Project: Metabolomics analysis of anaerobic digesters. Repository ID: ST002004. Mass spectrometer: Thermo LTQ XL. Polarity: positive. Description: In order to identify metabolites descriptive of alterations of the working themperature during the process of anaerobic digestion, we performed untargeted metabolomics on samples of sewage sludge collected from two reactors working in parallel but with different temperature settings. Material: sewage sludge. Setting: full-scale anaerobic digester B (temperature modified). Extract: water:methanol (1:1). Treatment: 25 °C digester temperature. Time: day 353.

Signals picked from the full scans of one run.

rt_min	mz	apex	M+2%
0.08	60.044	3.8e5	-
0.13	286.108	1.3e4	-
0.16	104.992	1.0e4	-
0.19	74.096	6.2e4	-
0.19	83.060	1.9e4	-
0.21	59.060	3.3e5	-
0.22	60.044	3.7e5	-
0.24	112.896	1.2e4	-
0.25	64.015	3.9e5	-
0.25	88.075	3.6e5	-
0.30	118.086	1.2e4	-
0.30	286.107	1.0e4	-
0.33	171.149	7.7e4	-
0.33	286.105	9.5e3	-
0.35	114.091	1.2e4	-
0.36	60.044	3.9e5	-
0.36	59.060	3.3e5	-
0.38	336.310	3.3e4	-
0.38	277.960	1.4e4	-
0.39	64.015	3.1e5	-
0.39	260.933	4.5e4	-
0.39	101.071	2.2e4	-
0.39	111.066	1.1e4	-
0.41	268.103	2.0e5	-
0.41	358.240	1.8e5	-
0.41	316.194	4.2e4	-
0.41	380.336	2.2e4	-
0.41	351.139	1.2e4	-
0.41	365.154	1.1e4	-
0.46	424.362	2.6e4	-
0.46	269.106	1.7e4	-
0.46	576.464	1.2e4	-
0.46	590.479	9.4e3	-
0.46	604.495	9.3e3	-
0.47	634.506	2.9e4	-
0.47	270.099	1.2e4	-
0.49	620.490	2.4e4	-
0.49	492.323	1.0e4	-
0.50	468.388	2.4e4	-
0.50	286.121	9.9e3	-
0.53	540.446	8.8e3	-
0.55	536.436	1.1e5	7
0.55	427.377	5.2e4	48
0.55	473.316	2.2e4	-
0.55	391.283	1.6e4	-
0.55	628.373	1.4e4	-
0.56	83.060	2.3e4	-
0.56	105.042	1.5e4	-
0.56	398.232	1.5e4	-
0.58	270.279	6.7e4	-
0.58	81.987	3.3e4	-
0.58	315.231	2.1e4	-
0.58	270.242	1.9e4	-
0.58	375.346	1.9e4	-
0.58	428.300	1.9e4	-
0.58	414.284	1.1e4	-
0.58	392.372	9.0e3	-
0.60	372.274	5.4e4	-
0.60	378.357	4.7e4	-
0.60	361.331	3.7e4	-
0.60	568.426	3.2e4	-
0.60	301.252	3.0e4	-
0.60	379.284	2.0e4	-
0.60	306.300	1.9e4	-
0.60	289.273	1.6e4	-
0.60	267.171	1.6e4	-
0.60	436.399	1.6e4	-
0.60	393.286	1.5e4	-
0.60	399.251	9.5e3	-
0.60	419.372	8.5e3	-
0.61	333.299	1.8e5	-
0.61	391.341	5.3e4	-
0.61	430.316	2.9e4	-
0.61	556.441	2.0e4	-
0.61	275.258	1.8e4	-
0.61	395.279	1.4e4	-
0.61	338.341	1.3e4	-
0.61	568.565	1.3e4	-
0.61	299.237	1.0e4	-
0.61	275.185	9.2e3	-
0.61	309.242	8.9e3	-
0.61	107.070	8.8e3	-
0.61	592.566	8.7e3	-
0.61	361.274	8.2e3	-
0.63	64.015	3.6e5	-
0.63	350.326	2.0e5	-
0.63	364.342	7.6e4	-
0.63	347.315	4.0e4	-
0.63	151.096	3.7e4	-
0.63	526.518	2.9e4	-
0.63	538.518	2.0e4	-
0.63	552.534	1.8e4	-
0.63	566.548	1.7e4	-
0.63	480.424	1.7e4	-
0.63	195.137	1.7e4	-
0.63	371.255	1.4e4	-
0.63	539.521	1.2e4	-
0.63	267.231	8.9e3	-
0.64	336.310	2.5e5	-
0.64	319.284	1.6e5	-
0.64	466.409	6.0e4	-
0.64	540.533	3.0e4	-
0.64	422.383	3.0e4	-
0.64	405.357	1.9e4	-
0.64	554.549	1.8e4	-
0.64	502.278	1.6e4	-
0.64	357.240	1.4e4	-
0.64	228.961	1.2e4	-
0.64	303.268	1.1e4	-
0.64	341.266	1.1e4	-
0.64	520.506	1.1e4	-
0.64	142.017	8.0e3	-
0.66	415.211	3.7e5	-
0.66	408.368	7.9e4	-
0.66	357.311	6.7e4	-
0.66	453.166	2.8e4	-
0.66	308.279	2.7e4	-
0.66	473.263	2.6e4	-
0.66	291.253	2.0e4	-
0.66	228.232	1.7e4	-
0.66	281.102	1.6e4	-
0.66	609.592	1.2e4	-
0.66	362.334	1.0e4	-
0.66	538.466	9.7e3	-
0.66	322.295	9.4e3	-
0.67	394.352	9.3e4	-
0.67	317.247	6.4e4	-
0.67	425.135	6.3e4	-
0.67	377.326	5.1e4	-
0.67	445.233	5.0e4	-
0.67	216.159	2.8e4	-
0.67	474.248	2.8e4	-
0.67	267.122	1.6e4	-
0.67	215.083	1.5e4	-
0.67	369.169	1.3e4	-
0.67	314.093	9.8e3	-
0.67	235.154	9.5e3	-
0.67	105.069	8.5e3	-
0.69	380.337	2.2e5	-
0.69	363.310	9.1e4	-
0.69	570.544	7.7e4	-
0.69	584.559	5.6e4	-
0.69	556.528	4.5e4	-
0.69	319.263	4.1e4	-
0.69	524.451	3.6e4	-
0.69	542.512	2.4e4	-
0.69	582.545	2.2e4	-
0.69	335.279	1.8e4	-
0.69	582.492	1.8e4	-
0.69	568.528	1.5e4	-
0.69	265.107	1.3e4	-
0.69	268.227	1.2e4	-
0.69	596.560	1.2e4	-
0.69	245.988	1.0e4	-
0.69	283.209	1.0e4	-
0.69	305.268	9.2e3	-
0.69	554.514	8.7e3	-
0.70	258.242	3.5e5	-
0.70	228.195	7.1e4	-
0.70	352.305	3.1e4	-
0.70	152.959	2.2e4	-
0.70	298.274	1.5e4	-
0.70	459.350	1.3e4	-
0.70	104.992	1.0e4	-
0.70	133.027	1.0e4	-
0.72	88.075	2.7e5	-
0.72	510.435	5.0e4	-
0.72	221.174	2.4e4	-
0.72	318.250	1.6e4	-
0.72	279.216	1.3e4	-
0.72	237.102	1.3e4	-
0.72	276.195	9.9e3	-
0.72	397.296	8.8e3	-
0.72	415.325	7.9e3	-
0.73	207.159	2.5e5	-
0.73	243.170	6.7e4	-
0.73	452.394	6.1e4	-
0.73	224.185	4.8e4	-
0.73	370.331	2.1e4	-
0.73	287.058	1.7e4	-
0.73	372.347	1.3e4	-
0.73	217.158	1.2e4	-
0.73	245.115	1.1e4	-
0.73	229.141	1.0e4	-
0.75	438.378	1.0e5	-
0.75	244.227	5.2e4	-
0.75	568.477	3.3e4	-
0.75	498.363	2.5e4	-
0.75	249.169	2.3e4	-
0.75	182.948	1.5e4	-
0.75	626.518	1.4e4	-
0.75	162.946	8.8e3	-
0.76	424.363	3.7e5	-
0.76	490.352	8.7e4	-
0.76	159.043	4.3e4	-
0.76	324.238	4.3e4	-
0.76	382.280	3.9e4	-
0.76	231.159	3.1e4	-
0.76	355.284	2.1e4	-
0.76	344.316	1.8e4	-
